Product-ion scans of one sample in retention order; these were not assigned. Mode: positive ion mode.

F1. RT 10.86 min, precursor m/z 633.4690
(630.442, 35%); (505.381, 68%); (498.899, 52%); (464.352, 26%); (446.354, 29%); (445.348, 48%); (430.916, 100%); (362.924, 85%); (226.950, 81%); (212.105, 35%);
(211.095, 66%); (197.084, 27%); (173.155, 27%); (158.965, 51%)

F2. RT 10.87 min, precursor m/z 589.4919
(587.486, 75%); (587.446, 100%); (586.282, 41%); (570.441, 43%); (554.892, 43%); (455.332, 44%); (387.262, 42%); (376.273, 46%); (320.244, 52%); (252.880, 52%);
(229.163, 47%); (186.087, 39%); (173.079, 74%); (138.089, 45%)

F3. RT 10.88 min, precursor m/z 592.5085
(590.598, 41%); (590.489, 54%); (590.405, 46%); (589.519, 87%); (589.473, 100%); (525.280, 38%); (455.317, 49%); (388.853, 47%); (320.857, 57%); (316.325, 40%);
(304.177, 38%); (214.040, 40%); (184.893, 44%); (173.080, 59%)

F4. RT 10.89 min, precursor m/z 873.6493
(593.274, 11%); (566.887, 11%); (471.111, 14%); (457.272, 11%); (456.315, 19%); (455.312, 100%); (442.303, 23%); (441.296, 84%); (438.504, 18%); (362.924, 11%);
(315.155, 31%); (265.961, 13%); (259.152, 11%); (226.953, 30%)

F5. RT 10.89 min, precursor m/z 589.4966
(587.528, 74%); (587.424, 100%); (586.466, 57%); (585.919, 35%); (525.293, 52%); (519.436, 56%); (455.315, 49%); (441.295, 36%); (359.209, 39%); (229.150, 33%);
(177.117, 33%); (173.079, 63%); (158.959, 56%); (133.078, 38%)

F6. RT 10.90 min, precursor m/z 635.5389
(633.448, 100%); (570.310, 16%); (505.386, 89%); (498.906, 23%); (445.327, 15%); (430.911, 52%); (363.936, 23%); (362.925, 68%); (306.137, 23%); (294.935, 21%);
(289.218, 22%); (226.950, 79%); (211.097, 18%); (158.965, 23%)

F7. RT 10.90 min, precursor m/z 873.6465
(871.581, 9%); (566.893, 12%); (549.324, 9%); (548.343, 7%); (515.894, 7%); (456.314, 26%); (455.311, 100%); (443.302, 17%); (442.298, 29%); (441.296, 63%);
(439.507, 17%); (438.504, 20%); (430.924, 9%); (226.955, 17%)

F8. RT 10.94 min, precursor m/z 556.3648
(554.349, 100%); (537.467, 9%); (520.379, 16%); (519.379, 12%); (518.370, 23%); (420.883, 7%); (419.275, 8%); (411.306, 9%); (333.158, 9%); (293.134, 8%);
(271.155, 9%); (226.950, 9%); (199.097, 8%); (155.070, 8%)

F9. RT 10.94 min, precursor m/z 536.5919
(534.301, 82%); (533.448, 95%); (533.397, 87%); (502.394, 63%); (491.414, 60%); (475.453, 78%); (339.263, 68%); (286.315, 61%); (284.289, 100%); (280.255, 74%);
(257.264, 67%); (246.164, 67%); (189.123, 65%); (182.195, 74%)

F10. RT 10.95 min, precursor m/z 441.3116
(439.509, 82%); (439.282, 4%); (438.505, 100%)

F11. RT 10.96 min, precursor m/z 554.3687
(552.428, 26%); (552.353, 42%); (551.639, 38%); (551.507, 33%); (551.357, 75%); (531.141, 23%); (520.372, 33%); (519.381, 32%); (518.382, 100%); (444.431, 34%);
(411.302, 44%); (397.298, 47%); (271.151, 29%); (122.103, 35%)

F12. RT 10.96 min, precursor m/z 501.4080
(499.302, 15%); (444.418, 20%); (435.257, 15%); (435.223, 21%); (430.924, 16%); (412.284, 14%); (400.250, 14%); (371.167, 16%); (362.930, 36%); (227.957, 14%);
(226.997, 16%); (226.953, 100%); (158.963, 41%); (108.043, 26%)

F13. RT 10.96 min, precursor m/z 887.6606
(884.598, 8%); (884.445, 6%); (655.524, 6%); (609.255, 6%); (563.177, 6%); (494.557, 13%); (458.282, 7%); (457.308, 7%); (456.317, 26%); (455.313, 100%);
(442.301, 6%); (441.303, 10%); (430.910, 7%); (226.951, 12%)

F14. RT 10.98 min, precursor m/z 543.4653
(541.419, 46%); (478.254, 33%); (474.299, 30%); (473.208, 32%); (455.317, 41%); (419.271, 48%); (374.304, 35%); (321.245, 33%); (320.230, 45%); (319.220, 100%);
(319.163, 31%); (266.100, 32%); (263.088, 30%); (254.244, 37%)

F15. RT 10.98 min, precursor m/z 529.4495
(527.549, 35%); (527.281, 90%); (526.302, 88%); (498.335, 38%); (491.321, 56%); (482.366, 37%); (448.428, 34%); (355.195, 39%); (305.178, 51%); (296.955, 36%);
(277.129, 36%); (226.951, 100%); (218.103, 36%); (158.969, 37%)

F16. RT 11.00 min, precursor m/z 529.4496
(527.419, 100%); (527.387, 51%); (526.333, 59%); (526.281, 75%); (511.429, 59%); (501.952, 51%); (499.357, 57%); (492.389, 51%); (489.321, 65%); (393.212, 55%);
(259.115, 50%); (222.078, 57%); (143.073, 51%); (139.879, 52%)

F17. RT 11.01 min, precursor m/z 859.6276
(855.554, 11%); (544.436, 9%); (455.316, 9%); (444.309, 9%); (443.306, 17%); (442.297, 31%); (441.298, 100%); (440.507, 10%); (439.504, 26%); (438.505, 38%);
(294.945, 11%); (226.949, 18%); (148.117, 11%); (136.114, 9%)

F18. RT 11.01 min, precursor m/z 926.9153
(924.648, 6%); (923.008, 6%); (859.553, 6%); (583.896, 6%); (544.455, 6%); (508.572, 11%); (496.569, 8%); (495.569, 39%); (494.566, 100%); (475.393, 6%);
(430.916, 8%); (226.947, 9%); (225.148, 5%); (213.099, 6%)

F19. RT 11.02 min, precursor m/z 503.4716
(501.393, 57%); (501.288, 15%); (500.505, 18%); (463.359, 13%); (445.421, 65%); (444.422, 100%); (437.235, 12%); (368.950, 11%); (276.231, 42%); (258.214, 17%);
(175.119, 11%); (159.122, 12%); (152.119, 12%); (150.091, 16%)

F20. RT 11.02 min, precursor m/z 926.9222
(923.650, 5%); (808.539, 5%); (787.833, 5%); (782.587, 4%); (651.848, 5%); (637.469, 4%); (508.580, 5%); (496.575, 12%); (495.569, 41%); (494.566, 100%);
(475.388, 10%); (362.943, 5%); (246.126, 5%); (226.951, 9%)

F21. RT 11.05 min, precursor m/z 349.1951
(347.257, 100%); (347.166, 62%); (343.257, 44%); (315.233, 57%); (285.087, 44%); (266.801, 48%); (219.170, 48%); (218.180, 43%); (197.201, 42%); (193.074, 53%);
(188.139, 47%); (160.126, 51%); (138.030, 52%); (136.120, 43%)

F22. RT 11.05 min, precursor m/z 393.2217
(391.296, 41%); (391.262, 67%); (391.174, 54%); (390.250, 72%); (330.221, 80%); (323.121, 49%); (322.964, 70%); (243.939, 57%); (226.952, 100%); (177.157, 50%);
(130.164, 55%); (115.042, 57%)

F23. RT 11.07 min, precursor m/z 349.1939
(347.255, 100%); (347.217, 62%); (347.172, 64%); (347.128, 33%); (307.263, 53%); (307.190, 52%); (284.101, 56%); (267.091, 44%); (254.781, 43%); (125.063, 59%);
(107.970, 75%); (103.090, 53%)

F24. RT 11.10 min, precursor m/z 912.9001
(909.644, 8%); (623.449, 6%); (496.592, 12%); (495.568, 36%); (494.567, 100%); (492.358, 6%); (480.544, 8%); (445.367, 6%); (441.295, 9%); (371.171, 6%);
(331.264, 6%); (243.943, 7%); (226.952, 14%); (158.971, 6%)

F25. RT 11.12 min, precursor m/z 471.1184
(469.369, 73%); (469.324, 100%); (469.262, 95%); (468.438, 64%); (468.298, 41%); (460.916, 42%); (428.297, 46%); (311.300, 41%); (289.045, 40%); (173.121, 48%);
(172.118, 95%); (158.974, 46%); (128.142, 41%); (116.052, 81%)

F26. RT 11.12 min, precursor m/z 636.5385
(634.508, 21%); (633.450, 23%); (565.481, 21%); (505.403, 30%); (498.906, 25%); (469.274, 17%); (431.919, 22%); (430.914, 55%); (362.926, 32%); (226.956, 100%);
(215.088, 19%); (211.090, 18%); (158.966, 40%); (131.165, 18%)

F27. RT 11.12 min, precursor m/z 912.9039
(910.633, 15%); (909.651, 12%); (783.567, 9%); (643.557, 7%); (547.485, 9%); (496.576, 9%); (495.569, 64%); (494.567, 100%); (482.982, 8%); (481.283, 7%);
(343.235, 10%); (271.000, 14%); (227.951, 12%); (226.952, 14%)

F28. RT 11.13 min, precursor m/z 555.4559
(553.886, 41%); (553.393, 65%); (553.351, 100%); (553.323, 35%); (552.617, 49%); (552.582, 47%); (552.341, 40%); (485.385, 29%); (480.838, 35%); (433.299, 40%);
(422.787, 40%); (254.290, 30%); (135.004, 52%); (124.095, 32%)

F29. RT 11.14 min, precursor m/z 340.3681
(338.328, 64%); (338.115, 74%); (326.174, 62%); (323.173, 67%); (274.924, 69%); (269.910, 72%); (237.295, 66%); (203.063, 78%); (189.049, 98%); (135.110, 86%);
(130.162, 66%); (117.128, 100%); (114.099, 66%)

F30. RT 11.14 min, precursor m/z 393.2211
(390.267, 92%); (331.161, 62%); (325.010, 68%); (311.131, 83%); (275.112, 63%); (260.916, 60%); (259.066, 68%); (255.939, 100%); (226.961, 58%); (200.176, 68%);
(167.037, 66%); (149.040, 85%); (149.023, 63%); (120.989, 94%)

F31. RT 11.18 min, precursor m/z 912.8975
(910.652, 6%); (909.629, 7%); (633.301, 11%); (496.564, 6%); (495.654, 5%); (495.571, 26%); (494.565, 100%); (477.227, 5%); (352.902, 5%); (294.949, 6%);
(265.971, 8%); (226.947, 5%); (158.973, 6%); (129.991, 8%)

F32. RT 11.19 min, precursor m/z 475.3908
(473.418, 66%); (473.345, 28%); (473.197, 23%); (473.108, 100%); (472.466, 23%); (472.412, 60%); (472.107, 24%); (427.890, 18%); (339.163, 17%); (337.142, 17%);
(270.981, 19%); (249.118, 16%); (175.933, 17%); (129.056, 14%)

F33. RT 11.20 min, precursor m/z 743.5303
(741.574, 36%); (741.460, 32%); (673.486, 31%); (631.387, 83%); (530.308, 27%); (476.291, 36%); (469.922, 40%); (455.331, 27%); (294.941, 100%); (226.951, 88%);
(200.951, 30%); (189.095, 34%); (158.994, 27%); (150.134, 32%)

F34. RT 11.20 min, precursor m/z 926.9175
(924.605, 11%); (923.010, 8%); (555.459, 9%); (508.569, 14%); (495.568, 50%); (494.568, 100%); (493.342, 8%); (477.390, 8%); (476.381, 22%); (475.373, 52%);
(461.385, 9%); (294.939, 12%); (243.946, 10%); (226.950, 14%)

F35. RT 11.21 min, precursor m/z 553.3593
(551.835, 9%); (551.634, 39%); (551.449, 17%); (551.353, 39%); (550.633, 34%); (499.281, 15%); (498.278, 30%); (497.276, 100%); (494.424, 7%); (486.818, 8%);
(442.211, 9%); (441.217, 18%); (216.922, 8%); (180.180, 8%)

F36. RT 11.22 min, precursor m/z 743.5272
(739.452, 47%); (677.547, 40%); (677.513, 39%); (631.439, 39%); (498.329, 39%); (469.932, 50%); (445.352, 36%); (330.240, 41%); (309.123, 37%); (294.938, 100%);
(287.148, 36%); (226.952, 80%); (150.129, 49%); (133.982, 46%)

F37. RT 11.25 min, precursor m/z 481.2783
(479.272, 19%); (478.492, 26%); (478.321, 20%); (442.291, 36%); (441.296, 100%); (439.317, 17%); (419.251, 19%); (413.196, 22%); (395.154, 18%); (380.289, 17%);
(281.277, 17%); (243.938, 17%); (183.011, 16%); (145.102, 20%)

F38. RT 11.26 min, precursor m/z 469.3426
(467.536, 74%); (467.279, 39%); (466.825, 55%); (466.528, 51%); (427.285, 71%); (268.029, 55%); (266.967, 40%); (265.963, 100%); (226.955, 45%); (197.971, 51%);
(172.118, 100%); (150.028, 40%); (129.990, 39%); (128.146, 42%)

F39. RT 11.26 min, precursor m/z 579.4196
(577.484, 100%); (577.390, 32%); (576.476, 21%); (576.387, 29%); (576.211, 18%); (536.578, 34%); (444.417, 26%); (303.217, 19%); (237.146, 21%); (226.950, 21%);
(206.057, 19%); (122.095, 19%); (113.022, 18%); (107.972, 23%)

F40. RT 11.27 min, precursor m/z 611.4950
(609.392, 100%); (608.906, 34%); (576.392, 59%); (569.477, 33%); (551.370, 32%); (545.504, 33%); (530.554, 37%); (408.455, 33%); (277.186, 43%); (226.958, 33%);
(200.952, 41%); (180.082, 32%); (150.963, 32%); (93.074, 35%)

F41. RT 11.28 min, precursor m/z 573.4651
(571.707, 75%); (571.447, 92%); (570.884, 69%); (570.458, 78%); (565.412, 75%); (506.129, 71%); (468.818, 89%); (436.964, 69%); (379.930, 71%); (314.277, 100%);
(303.224, 77%); (270.984, 75%); (239.255, 68%); (226.950, 71%)

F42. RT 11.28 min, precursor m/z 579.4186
(577.477, 100%); (577.398, 31%); (542.349, 20%); (536.581, 20%); (444.423, 32%); (327.306, 29%); (308.154, 22%); (302.221, 26%); (282.313, 29%); (254.284, 23%);
(248.099, 33%); (178.022, 21%); (165.011, 28%); (123.004, 27%)

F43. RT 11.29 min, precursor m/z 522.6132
(520.573, 96%); (520.487, 80%); (520.342, 79%); (490.792, 60%); (479.456, 60%); (416.458, 60%); (318.094, 70%); (270.313, 77%); (268.273, 60%); (252.873, 100%);
(190.090, 57%); (164.926, 71%); (130.164, 64%); (125.061, 72%)

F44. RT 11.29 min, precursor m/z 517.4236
(515.406, 100%); (514.424, 24%); (514.383, 21%); (486.280, 22%); (475.398, 23%); (431.194, 22%); (319.199, 52%); (293.217, 26%); (274.193, 38%); (226.954, 24%);
(165.028, 24%); (164.038, 22%); (140.119, 22%); (107.966, 22%)

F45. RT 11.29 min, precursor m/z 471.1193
(469.392, 24%); (469.331, 100%); (469.261, 12%); (468.537, 11%); (468.297, 12%); (458.263, 9%); (409.215, 9%); (329.167, 14%); (270.004, 11%); (261.133, 11%);
(173.122, 9%); (172.116, 25%); (158.964, 12%); (155.139, 9%)

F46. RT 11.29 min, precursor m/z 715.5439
(713.590, 32%); (713.510, 30%); (713.497, 33%); (711.616, 30%); (492.347, 42%); (491.344, 100%); (477.306, 44%); (476.294, 32%); (447.902, 42%); (430.907, 26%);
(394.298, 32%); (344.211, 27%); (226.956, 56%); (136.113, 31%)

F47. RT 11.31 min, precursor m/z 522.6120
(520.578, 79%); (520.546, 69%); (520.460, 66%); (520.369, 46%); (519.562, 49%); (519.452, 100%); (488.343, 35%); (476.480, 48%); (456.313, 50%); (455.309, 55%);
(453.865, 43%); (271.316, 43%); (270.320, 85%); (259.742, 64%)

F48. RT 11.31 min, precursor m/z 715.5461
(713.458, 42%); (712.579, 23%); (547.382, 21%); (493.351, 33%); (492.354, 25%); (491.345, 70%); (476.289, 22%); (407.286, 20%); (394.298, 100%); (385.260, 20%);
(294.932, 22%); (284.263, 28%); (226.952, 20%); (136.110, 29%)

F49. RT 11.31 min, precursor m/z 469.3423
(467.538, 46%); (467.366, 60%); (466.324, 47%); (466.257, 41%); (451.367, 42%); (392.356, 43%); (389.371, 45%); (298.919, 53%); (286.038, 43%); (265.956, 75%);
(172.118, 94%); (129.129, 53%); (128.147, 42%); (116.052, 100%)

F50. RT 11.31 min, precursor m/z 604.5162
(604.524, 100%); (602.496, 9%); (558.407, 5%); (557.428, 5%); (477.384, 6%); (476.215, 5%); (471.348, 5%); (401.943, 5%); (346.134, 5%); (315.155, 5%);
(290.260, 5%); (285.312, 5%); (226.942, 7%); (212.248, 6%)

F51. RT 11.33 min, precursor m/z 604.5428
(602.476, 32%); (602.465, 100%); (602.353, 38%); (601.486, 66%); (594.781, 40%); (573.329, 58%); (515.430, 37%); (512.457, 33%); (504.332, 36%); (475.374, 34%);
(469.938, 32%); (365.245, 31%); (349.228, 33%); (152.047, 36%)

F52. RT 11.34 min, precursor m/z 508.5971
(506.557, 21%); (506.468, 100%); (505.308, 19%); (490.463, 27%); (475.445, 25%); (474.444, 29%); (470.329, 25%); (442.306, 30%); (441.302, 44%); (371.150, 24%);
(280.242, 36%); (278.218, 23%); (262.254, 35%); (261.223, 25%)

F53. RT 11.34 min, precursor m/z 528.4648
(526.289, 59%); (525.478, 26%); (525.285, 100%); (458.331, 22%); (451.378, 22%); (446.849, 23%); (265.965, 23%); (258.116, 26%); (254.257, 25%); (235.140, 22%);
(226.949, 39%); (186.218, 21%); (144.081, 25%); (110.091, 22%)

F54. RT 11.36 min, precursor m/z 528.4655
(526.802, 28%); (526.554, 33%); (526.417, 35%); (526.345, 26%); (526.293, 34%); (525.588, 47%); (525.493, 33%); (525.289, 60%); (508.447, 26%); (493.285, 27%);
(325.061, 26%); (245.141, 29%); (237.124, 24%); (226.949, 100%)

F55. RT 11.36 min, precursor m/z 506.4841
(504.521, 31%); (504.360, 22%); (504.298, 23%); (490.461, 49%); (475.446, 64%); (474.443, 100%); (469.333, 34%); (437.240, 20%); (310.248, 39%); (280.239, 73%);
(278.221, 36%); (262.251, 49%); (236.179, 22%); (166.098, 22%)

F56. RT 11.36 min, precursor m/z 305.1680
(303.196, 33%); (303.145, 100%); (303.100, 39%); (285.088, 29%); (231.222, 41%); (224.161, 34%); (212.244, 39%); (167.012, 51%); (138.021, 36%)

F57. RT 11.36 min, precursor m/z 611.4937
(609.472, 35%); (609.407, 26%); (608.508, 31%); (571.407, 40%); (570.386, 37%); (569.402, 37%); (568.389, 100%); (489.783, 26%); (302.219, 25%); (284.269, 29%);
(226.957, 33%); (151.011, 37%); (135.004, 26%); (123.005, 24%)

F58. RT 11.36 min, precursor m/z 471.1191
(469.388, 19%); (469.330, 100%); (336.929, 16%); (287.043, 16%); (286.041, 16%); (270.029, 17%); (265.965, 20%); (226.956, 16%); (172.116, 21%); (135.004, 14%);
(129.987, 14%); (128.145, 14%); (118.049, 19%); (116.054, 14%)

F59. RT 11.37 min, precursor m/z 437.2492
(435.347, 51%); (435.281, 52%); (435.209, 79%); (434.246, 51%); (380.345, 47%); (371.164, 80%); (354.295, 60%); (301.184, 48%); (284.286, 69%); (270.320, 59%);
(232.989, 63%); (227.199, 60%); (226.949, 100%); (184.887, 71%)

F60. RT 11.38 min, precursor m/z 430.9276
(429.314, 17%); (415.261, 9%); (365.027, 8%); (311.288, 9%); (268.073, 8%); (261.134, 9%); (235.130, 10%); (227.959, 8%); (227.071, 8%); (226.952, 100%);
(189.078, 9%); (185.043, 8%); (158.964, 18%); (153.054, 15%)

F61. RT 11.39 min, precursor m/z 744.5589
(742.568, 38%); (741.871, 34%); (741.480, 31%); (741.408, 49%); (568.371, 37%); (521.356, 31%); (520.359, 100%); (425.317, 37%); (423.306, 69%); (343.986, 33%);
(226.953, 36%); (176.066, 37%); (158.980, 40%); (150.130, 30%)

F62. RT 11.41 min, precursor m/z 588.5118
(586.474, 100%); (585.445, 72%); (559.487, 67%); (557.470, 53%); (519.326, 53%); (419.146, 48%); (359.273, 49%); (348.244, 54%); (262.180, 51%); (235.148, 50%);
(190.095, 53%); (171.059, 49%); (158.958, 53%); (105.076, 54%)

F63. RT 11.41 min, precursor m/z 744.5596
(741.645, 21%); (604.523, 17%); (570.386, 20%); (549.341, 19%); (548.309, 17%); (522.368, 17%); (521.365, 53%); (520.359, 100%); (494.568, 20%); (424.309, 28%);
(423.303, 38%); (380.166, 16%); (253.270, 17%); (243.948, 24%)

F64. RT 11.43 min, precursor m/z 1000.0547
(506.471, 11%); (496.568, 14%); (495.570, 51%); (494.566, 100%)

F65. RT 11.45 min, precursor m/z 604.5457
(602.452, 28%); (601.455, 9%); (601.320, 8%); (568.388, 100%); (549.503, 9%); (545.430, 9%); (527.364, 9%); (506.510, 10%); (401.938, 15%); (395.389, 8%);
(334.210, 8%); (311.213, 8%); (265.261, 9%); (262.198, 10%)

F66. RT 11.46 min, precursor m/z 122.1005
(122.097, 100%); (120.080, 5%); (107.073, 43%); (106.066, 37%); (105.957, 10%); (103.957, 12%); (94.065, 8%); (90.080, 6%); (51.954, 10%)

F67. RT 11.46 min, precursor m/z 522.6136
(520.596, 12%); (520.433, 100%); (519.493, 10%); (519.309, 9%); (464.523, 16%); (326.311, 16%); (299.281, 15%); (298.274, 54%); (297.172, 9%); (271.276, 10%);
(270.313, 12%); (270.242, 56%); (259.243, 8%); (254.289, 15%)

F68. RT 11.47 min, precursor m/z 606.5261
(604.530, 100%); (603.487, 5%); (570.393, 11%); (569.394, 15%); (568.393, 59%)

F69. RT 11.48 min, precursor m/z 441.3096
(439.501, 52%); (439.285, 36%); (438.514, 100%); (438.480, 28%); (438.236, 53%); (376.171, 23%); (373.163, 28%); (319.238, 27%); (315.167, 23%); (270.297, 23%);
(265.135, 25%); (252.149, 35%); (226.955, 28%); (172.116, 24%)

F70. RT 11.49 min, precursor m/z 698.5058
(696.655, 59%); (696.492, 46%); (695.473, 53%); (695.383, 41%); (672.787, 38%); (617.523, 40%); (579.439, 50%); (566.899, 46%); (528.454, 80%); (500.920, 39%);
(498.907, 41%); (430.912, 53%); (281.149, 41%); (226.954, 100%)

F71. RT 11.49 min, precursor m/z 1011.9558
(607.530, 14%); (529.449, 15%); (528.467, 14%); (509.580, 13%); (507.473, 33%); (506.467, 100%); (503.393, 15%); (491.343, 16%); (474.443, 15%); (441.283, 16%);
(430.915, 15%); (265.965, 13%); (243.944, 18%); (226.951, 21%)

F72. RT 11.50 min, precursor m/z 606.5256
(604.529, 100%); (603.499, 5%); (589.499, 5%); (574.350, 4%); (570.394, 20%); (569.394, 27%); (568.393, 98%); (528.471, 5%); (498.307, 4%); (482.278, 5%);
(430.904, 4%); (107.970, 4%)

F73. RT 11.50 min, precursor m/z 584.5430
(582.907, 28%); (582.548, 31%); (582.392, 28%); (567.521, 40%); (566.513, 80%); (548.507, 45%); (328.287, 41%); (311.279, 32%); (310.273, 100%); (296.258, 45%);
(280.265, 35%); (278.248, 40%); (253.269, 28%); (226.949, 31%)

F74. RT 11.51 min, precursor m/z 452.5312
(420.411, 100%); (417.742, 76%); (407.298, 76%); (393.208, 76%); (381.303, 78%); (371.175, 80%); (314.189, 69%); (308.296, 80%); (252.873, 76%); (244.232, 80%);
(242.293, 71%); (195.045, 69%); (189.088, 88%); (184.893, 80%)

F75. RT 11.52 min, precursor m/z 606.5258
(604.494, 100%); (603.902, 6%); (603.486, 9%); (603.341, 7%); (588.485, 4%); (570.392, 20%); (569.390, 12%); (568.390, 73%); (529.449, 7%); (482.292, 4%);
(469.925, 6%); (401.950, 4%); (226.957, 5%); (207.105, 5%)

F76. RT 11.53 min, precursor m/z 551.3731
(549.443, 12%); (549.284, 9%); (548.443, 16%); (512.451, 23%); (507.469, 36%); (506.470, 100%); (488.482, 15%); (475.444, 20%); (474.440, 59%); (456.436, 15%);
(310.247, 9%); (301.212, 9%); (281.247, 10%); (278.218, 23%)

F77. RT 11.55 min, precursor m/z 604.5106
(602.500, 58%); (602.450, 91%); (601.509, 100%); (601.347, 50%); (545.449, 39%); (535.513, 30%); (473.407, 36%); (365.945, 33%); (310.308, 32%); (265.957, 53%);
(247.160, 31%); (226.953, 63%); (205.045, 32%); (149.099, 34%)

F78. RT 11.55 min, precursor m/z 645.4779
(643.590, 72%); (643.507, 100%); (642.530, 45%); (642.497, 36%); (642.454, 46%); (641.434, 42%); (627.234, 43%); (611.446, 38%); (576.473, 49%); (572.548, 36%);
(535.794, 41%); (407.261, 57%); (306.907, 36%); (226.947, 35%)

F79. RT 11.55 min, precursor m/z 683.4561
(681.427, 49%); (681.344, 51%); (680.539, 93%); (639.973, 55%); (613.360, 50%); (598.907, 52%); (494.572, 49%); (374.293, 47%); (329.207, 100%); (282.213, 51%);
(264.173, 50%); (207.067, 49%); (123.046, 46%); (122.102, 46%)

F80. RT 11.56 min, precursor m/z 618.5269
(616.490, 100%); (615.504, 32%); (615.459, 39%); (615.386, 56%); (585.401, 29%); (548.412, 33%); (537.910, 31%); (369.199, 47%); (301.206, 40%); (226.949, 55%);
(196.041, 32%); (150.131, 33%); (124.042, 30%); (121.053, 29%)

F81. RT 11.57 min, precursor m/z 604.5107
(602.463, 100%); (601.465, 34%); (600.874, 26%); (600.815, 28%); (586.494, 34%); (545.409, 26%); (505.387, 36%); (430.919, 39%); (401.933, 33%); (362.925, 48%);
(330.944, 24%); (265.963, 50%); (226.949, 37%); (147.118, 26%)

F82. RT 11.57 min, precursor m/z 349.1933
(347.253, 100%); (347.205, 38%); (347.179, 39%); (347.143, 40%); (307.206, 39%); (289.176, 33%); (283.025, 46%); (281.254, 32%); (269.178, 39%); (218.187, 38%);
(218.166, 32%); (160.134, 38%); (142.125, 47%); (121.022, 31%)

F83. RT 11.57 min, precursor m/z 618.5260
(616.498, 100%); (616.448, 38%); (615.506, 40%); (582.399, 38%); (573.384, 40%); (519.307, 38%); (512.446, 50%); (361.278, 35%); (333.260, 37%); (320.250, 35%);
(301.220, 50%); (273.182, 35%); (178.122, 37%); (175.962, 35%)

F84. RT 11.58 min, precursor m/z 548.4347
(546.494, 28%); (514.453, 30%); (513.447, 69%); (512.442, 100%); (507.465, 34%); (506.474, 39%); (481.268, 26%); (474.426, 24%); (465.238, 25%); (464.535, 20%);
(321.258, 19%); (301.210, 20%); (152.111, 19%); (140.142, 20%)

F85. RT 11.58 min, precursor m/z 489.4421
(489.438, 79%); (487.485, 29%); (487.433, 54%); (487.376, 100%); (487.329, 64%); (486.420, 40%); (486.310, 30%); (295.202, 36%); (267.292, 28%); (265.980, 46%);
(251.128, 29%); (216.921, 46%); (155.144, 29%); (149.032, 30%)

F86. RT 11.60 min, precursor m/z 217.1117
(215.167, 98%); (215.091, 100%); (183.094, 93%); (104.004, 83%)

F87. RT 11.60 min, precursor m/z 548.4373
(546.407, 7%); (545.510, 10%); (545.467, 9%); (545.408, 14%); (513.444, 46%); (512.440, 100%); (504.422, 9%); (481.270, 25%); (411.876, 8%); (384.239, 8%);
(292.262, 8%); (280.225, 8%); (254.233, 10%); (241.283, 9%)

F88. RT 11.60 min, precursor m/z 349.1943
(347.297, 56%); (347.253, 73%); (347.214, 70%); (347.186, 100%); (347.147, 51%); (339.330, 41%); (332.171, 37%); (331.145, 46%); (305.158, 37%); (239.155, 40%);
(238.986, 53%); (191.088, 60%); (156.173, 40%); (155.066, 44%)

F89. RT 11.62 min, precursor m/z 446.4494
(444.452, 47%); (443.306, 36%); (420.453, 36%); (419.442, 100%); (418.439, 59%); (381.308, 37%); (292.262, 69%); (280.268, 35%); (276.268, 54%); (243.944, 33%);
(242.920, 52%); (226.952, 58%); (158.962, 35%); (138.092, 45%)

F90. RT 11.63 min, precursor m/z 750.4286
(748.534, 7%); (747.567, 5%); (714.669, 7%); (713.389, 8%); (712.381, 18%); (711.375, 76%); (710.382, 60%); (709.378, 100%); (694.339, 5%); (693.336, 12%);
(655.312, 6%); (357.183, 6%); (243.187, 5%); (226.954, 7%)

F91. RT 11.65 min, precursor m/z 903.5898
(634.879, 7%); (606.280, 9%); (593.284, 6%); (575.275, 6%); (548.279, 5%); (520.247, 9%); (519.241, 9%); (505.218, 9%); (498.910, 7%); (492.254, 6%);
(488.434, 6%); (487.431, 29%); (486.428, 100%); (226.952, 16%)

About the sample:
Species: Cyanobacteria
Acquired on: maXis
Preparation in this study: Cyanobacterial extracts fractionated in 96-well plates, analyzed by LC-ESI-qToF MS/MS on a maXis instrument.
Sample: method: LC-ESI-qToF MS/MS, maXis
Title: Cyanobacteria
Accession: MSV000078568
